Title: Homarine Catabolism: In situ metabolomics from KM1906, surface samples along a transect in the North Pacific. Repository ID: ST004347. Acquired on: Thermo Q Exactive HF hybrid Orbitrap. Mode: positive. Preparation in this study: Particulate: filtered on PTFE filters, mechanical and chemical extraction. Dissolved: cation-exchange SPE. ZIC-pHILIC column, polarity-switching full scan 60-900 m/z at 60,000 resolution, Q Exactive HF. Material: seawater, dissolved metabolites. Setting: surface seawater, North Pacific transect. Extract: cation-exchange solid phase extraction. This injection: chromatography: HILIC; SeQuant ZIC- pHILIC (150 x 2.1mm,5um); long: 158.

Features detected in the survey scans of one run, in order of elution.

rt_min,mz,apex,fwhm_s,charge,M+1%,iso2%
19.56,84.058,1.7e4,10,-,-,-
19.56,249.185,1.5e4,6,-,-,-
19.57,123.117,4.0e4,29,-,-,-
19.57,475.894,2.2e4,22,-,-,-
19.57,300.928,1.6e4,17,-,-,-
19.57,276.921,1.5e4,15,-,-,-
19.59,164.971,1.8e4,21,-,-,-
19.59,112.087,1.6e4,40,-,-,-
19.60,215.164,1.9e4,63,-,-,-
19.60,416.374,1.7e4,10,-,-,-
19.62,398.914,2.0e4,7,-,-,-
19.67,125.082,2.4e4,21,-,-,-
19.67,536.864,2.2e4,22,-,-,-
19.67,101.080,1.9e4,112,-,-,-
19.67,72.045,1.6e4,22,-,-,-
19.68,169.086,2.0e4,82,-,-,-
19.68,392.960,1.7e4,37,-,-,-
19.68,239.932,1.5e4,32,-,-,-
19.70,298.902,2.1e4,25,-,-,-
19.70,226.937,1.7e4,13,-,-,-
19.73,475.894,1.7e4,23,-,-,-
19.74,209.154,1.8e4,47,-,-,-
19.74,200.201,1.5e4,8,-,-,-
19.74,173.081,1.5e4,15,-,-,-
19.76,96.958,9.0e4,119,-,-,-
19.76,121.101,1.7e4,17,-,-,-
19.76,182.027,1.5e4,10,-,-,-
19.78,453.881,1.8e4,42,-,-,-
19.78,212.165,1.7e4,78,-,-,-
19.78,88.022,1.6e4,14,-,-,-
19.78,373.946,1.6e4,5,-,-,-
19.78,229.199,1.6e4,18,-,-,-
19.78,75.094,1.6e4,10,-,-,-
19.78,81.071,1.5e4,22,-,-,-
19.81,456.883,2.5e4,32,-,-,-
19.81,362.929,1.9e4,78,-,-,-
19.81,191.128,1.6e4,40,-,-,-
19.82,153.128,2.2e4,59,-,-,-
19.82,227.281,1.9e4,43,-,-,-
19.84,230.140,1.7e4,69,-,-,-
19.84,421.873,1.5e4,33,-,-,-
19.85,171.960,2.0e4,88,-,-,-
19.85,552.871,1.5e4,13,-,-,-
19.88,77.039,4.6e4,27,-,-,-
19.88,298.902,2.4e4,19,-,-,-
19.88,124.041,2.2e4,19,-,-,-
19.88,380.859,1.9e4,32,-,-,-
19.88,166.065,1.9e4,42,-,-,-
19.88,140.107,1.8e4,10,-,-,-
19.88,156.077,1.5e4,13,-,-,-
19.90,141.051,4.8e4,145,-,-,-
19.90,143.011,1.7e4,56,-,-,-
19.92,473.897,1.6e4,5,-,-,-
19.92,276.921,1.6e4,12,-,-,-
19.95,138.091,1.7e4,10,-,-,-
19.95,233.122,1.6e4,39,-,-,-
19.98,379.902,1.6e4,6,-,-,-
20.02,124.041,1.7e4,21,-,-,-
20.02,198.950,1.6e4,16,-,-,-
20.04,185.154,1.7e4,28,-,-,-
20.06,113.060,2.5e4,66,-,-,-
20.07,101.060,3.0e4,19,-,-,-
20.07,492.324,2.0e4,30,-,-,-
20.09,157.086,1.5e4,7,-,-,-
20.10,170.154,1.5e4,44,-,-,-
20.12,72.045,1.8e4,13,-,-,-
20.12,358.877,1.5e4,21,-,-,-
20.13,124.051,2.5e4,9,-,-,-
20.13,336.326,1.6e4,12,-,-,-
20.13,303.903,1.5e4,37,-,-,-
20.16,135.067,1.7e4,30,-,-,-
20.20,60.058,1.6e4,39,-,-,-
20.20,104.107,1.6e4,12,-,-,-
20.21,195.122,1.6e4,56,-,-,-
20.21,373.947,1.5e4,22,-,-,-
20.21,169.086,1.5e4,14,-,-,-
20.23,474.894,6.0e4,184,-,-,-
20.23,178.986,3.3e4,67,-,-,-
20.23,506.853,2.1e4,38,-,-,-
20.23,128.093,1.9e4,7,-,-,-
20.23,227.285,1.9e4,15,-,-,-
20.23,379.902,1.8e4,20,-,-,-
20.23,300.928,1.6e4,21,-,-,-
20.23,168.123,1.5e4,16,-,-,-
20.24,265.177,1.7e4,89,-,-,-
20.24,130.958,1.7e4,30,-,-,-
20.24,173.081,1.6e4,31,-,-,-
20.26,473.898,1.6e4,8,-,-,-
20.26,251.985,1.5e4,16,-,-,-
20.27,124.051,2.3e4,21,-,-,-
20.27,226.937,1.8e4,22,-,-,-
20.29,397.916,3.6e4,27,-,-,-
20.29,117.091,1.6e4,37,-,-,-
20.29,207.018,1.6e4,65,-,-,-
20.30,109.102,4.8e4,107,-,-,-
20.30,380.859,2.0e4,60,-,-,-
20.30,392.960,1.6e4,8,-,-,-
20.30,188.948,1.5e4,58,-,-,-
20.32,309.041,2.6e4,55,-,-,-
20.32,200.968,2.0e4,172,-,-,-
